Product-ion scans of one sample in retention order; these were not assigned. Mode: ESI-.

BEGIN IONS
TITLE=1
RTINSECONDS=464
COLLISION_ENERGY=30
59.0145 227
69.0362 124
85.0259 62
87.0065 104
87.0422 79
96.9621 113
112.0405 171
113.0245 196
127.0010 62
141.0144 82
160.8438 62
194.9727 93
196.0033 79
217.0049 72
376.1017 999
377.1031 113
378.1029 51
484.0637 72
END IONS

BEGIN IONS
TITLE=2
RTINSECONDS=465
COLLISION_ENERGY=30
59.0135 596
69.0328 250
72.9429 167
78.9598 115
85.0306 115
92.9246 135
96.9623 115
112.0400 368
113.0257 216
135.0291 135
141.0103 211
156.9981 211
160.8343 115
162.8396 150
178.9931 154
194.9661 211
241.0081 115
376.0973 999
END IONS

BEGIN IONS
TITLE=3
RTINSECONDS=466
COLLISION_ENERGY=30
59.0163 999
85.0294 203
87.0462 243
96.9670 730
100.9294 243
112.0360 728
113.0248 446
134.9435 260
135.0285 365
141.0160 324
160.8496 396
162.8407 486
178.9901 203
217.0038 203
220.0354 203
241.0053 365
376.0981 851
484.0518 243
END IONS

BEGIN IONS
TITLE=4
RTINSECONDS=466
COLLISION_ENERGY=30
59.0130 999
78.9589 333
85.0262 250
87.0442 290
92.9258 291
96.9641 874
108.8992 358
110.8985 333
112.0345 208
113.0187 630
124.0079 500
135.0259 208
141.0158 333
156.9836 285
162.8372 280
241.0114 458
297.0620 250
376.1091 749
END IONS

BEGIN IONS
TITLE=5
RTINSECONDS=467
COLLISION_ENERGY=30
59.0152 999
69.0401 172
72.9452 241
78.9609 207
87.0448 207
92.9306 207
96.9650 586
124.0081 964
126.9982 241
132.9470 203
141.0171 241
156.9811 244
160.8409 344
162.8400 207
217.0247 276
231.9758 207
241.0141 558
376.1049 448
END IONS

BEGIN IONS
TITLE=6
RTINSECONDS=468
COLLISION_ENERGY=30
59.0142 504
69.0337 129
73.0211 90
78.9561 97
79.9637 97
85.0331 81
96.9593 242
103.0403 97
113.0273 110
124.0069 999
141.0231 155
156.9826 113
160.8413 161
162.8416 161
215.9991 192
216.9962 210
220.0194 97
241.0168 226
END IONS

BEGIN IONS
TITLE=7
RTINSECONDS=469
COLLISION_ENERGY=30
59.0140 230
69.0350 69
73.0184 60
79.9588 100
87.0096 63
96.9627 240
103.0360 66
113.0222 152
124.0056 999
126.0051 109
141.0159 70
156.9816 80
157.0105 130
160.8451 80
162.8399 140
215.9846 100
231.9689 110
241.0156 180
END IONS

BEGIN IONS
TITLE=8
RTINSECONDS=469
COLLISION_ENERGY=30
59.0153 164
69.0346 50
73.0133 50
79.9552 43
87.0451 50
96.9660 193
113.0256 141
124.0076 999
125.0134 57
141.0126 58
150.0153 43
157.0053 143
160.8382 86
162.8408 64
215.9994 50
217.0084 57
231.9706 145
241.0112 186
END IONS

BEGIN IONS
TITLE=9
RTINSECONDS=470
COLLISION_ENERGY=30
59.0152 205
78.9595 59
79.9589 68
87.0417 105
96.9614 332
108.8990 98
110.8975 78
113.0241 156
124.0073 999
125.0130 72
126.0069 68
157.0010 94
160.8457 117
162.8409 137
215.9902 137
217.0162 78
231.9809 127
241.0065 185
END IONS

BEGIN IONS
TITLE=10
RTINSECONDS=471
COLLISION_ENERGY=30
59.0166 170
73.0133 49
79.9552 73
85.0336 40
87.0448 49
94.9200 65
96.9611 364
113.0261 81
124.0057 999
150.0170 49
157.0159 52
160.8420 65
162.8460 113
215.9931 80
231.9729 89
241.0149 163
338.9809 57
402.9989 65
END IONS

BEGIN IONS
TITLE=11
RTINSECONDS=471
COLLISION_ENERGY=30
59.0126 281
69.0381 74
79.9587 86
87.0128 62
87.0455 194
96.9628 506
113.0231 173
124.0060 999
125.0200 83
126.0075 86
141.0217 74
160.8419 111
162.8361 86
215.9862 98
231.9709 136
241.0111 173
402.9947 259
688.0632 86
END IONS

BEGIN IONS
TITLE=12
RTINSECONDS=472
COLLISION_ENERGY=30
59.0144 491
69.0347 131
78.9604 147
79.9579 115
87.0427 218
96.9587 890
113.0236 98
124.0061 999
157.0149 115
160.8464 164
162.8389 91
241.0082 164
323.0324 115
402.9950 904
404.9894 98
440.9469 98
688.0504 115
748.0098 115
END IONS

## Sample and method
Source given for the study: Drosophila melanogaster
Instrument: Waters Xevo QTofMS
Sample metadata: straine: w1118; organism: Drosophila melanogaster; sex: male
Dataset: Metabolomic analysis of lipt2 mutants in drosophila melanogaster
